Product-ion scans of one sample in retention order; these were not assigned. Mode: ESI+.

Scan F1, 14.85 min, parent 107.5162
* [75.9944,2288]
* [86.0060,10000]
* [87.0025,2457]
* [93.0186,1440]
* [95.0108,6016]
* [96.0091,2034]
* [96.9974,2119]
* [97.9508,2034]
* [98.0131,1864]
* [100.0232,2119]
* [105.0207,2627]

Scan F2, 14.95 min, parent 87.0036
* [86.0046,696]
* [86.0586,918]
* [87.0031,10000]

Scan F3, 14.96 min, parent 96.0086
* [86.0072,1462]
* [87.0035,7729]
* [88.9599,502]
* [96.0093,10000]

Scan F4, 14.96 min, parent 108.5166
* [77.9975,1166]
* [86.0050,812]
* [87.0031,10000]
* [90.9465,995]
* [95.0111,629]
* [96.0087,6562]
* [97.0093,838]
* [99.9469,2404]
* [105.0141,720]
* [106.0123,439]

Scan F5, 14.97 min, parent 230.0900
* [91.0516,1628]
* [114.9682,2475]
* [115.0533,1368]
* [129.0731,1205]
* [135.9433,1662]
* [141.9524,1107]
* [142.9667,1302]
* [145.9266,2735]
* [146.9610,3714]
* [159.9695,1498]
* [163.9381,7618]
* [175.0389,2248]
* [181.8870,1172]
* [181.9505,10000]
* [186.9545,4852]
* [204.9647,7292]
* [213.9116,1140]
* [230.0883,3972]

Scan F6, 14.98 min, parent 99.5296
* [77.9992,547]
* [87.0037,10000]
* [90.9482,1511]
* [96.0084,5649]
* [97.0084,839]
* [97.0260,471]
* [97.9685,478]

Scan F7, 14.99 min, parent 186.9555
* [97.9660,1644]
* [105.9367,1875]
* [114.9696,4211]
* [117.9809,2598]
* [118.9423,5195]
* [119.9471,2007]
* [119.9766,4473]
* [128.9500,3552]
* [136.9519,2073]
* [141.9598,3652]
* [143.9573,2007]
* [145.9258,4343]
* [146.9600,3125]
* [159.9688,4014]
* [161.9463,3157]
* [163.9399,9604]
* [179.9502,1941]
* [181.9484,10000]

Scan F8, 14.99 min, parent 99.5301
* [77.9985,977]
* [86.0054,1012]
* [87.0034,9375]
* [88.0036,409]
* [88.0230,686]
* [90.9453,1504]
* [96.0088,10000]
* [97.0088,845]

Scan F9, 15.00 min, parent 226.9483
* [90.9481,1442]
* [105.9357,1324]
* [113.9629,733]
* [114.9679,1088]
* [118.9368,733]
* [119.9570,1064]
* [128.9501,1040]
* [145.9304,969]
* [159.9752,969]
* [161.9472,756]
* [163.9387,3806]
* [174.9849,1702]
* [181.9496,10000]
* [181.9790,945]
* [184.9695,898]
* [185.0617,828]
* [186.9562,3618]
* [204.9648,3923]

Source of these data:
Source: Citrus sinensis
Acquired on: maXis 4G
Preparation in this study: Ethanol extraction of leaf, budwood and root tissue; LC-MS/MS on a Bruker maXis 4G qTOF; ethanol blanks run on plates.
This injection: extract: ethanol; setting: orchard grove; strain: Valencia scion; disease rating: 3; genotype: rootstock Swingle; material: Roots
Data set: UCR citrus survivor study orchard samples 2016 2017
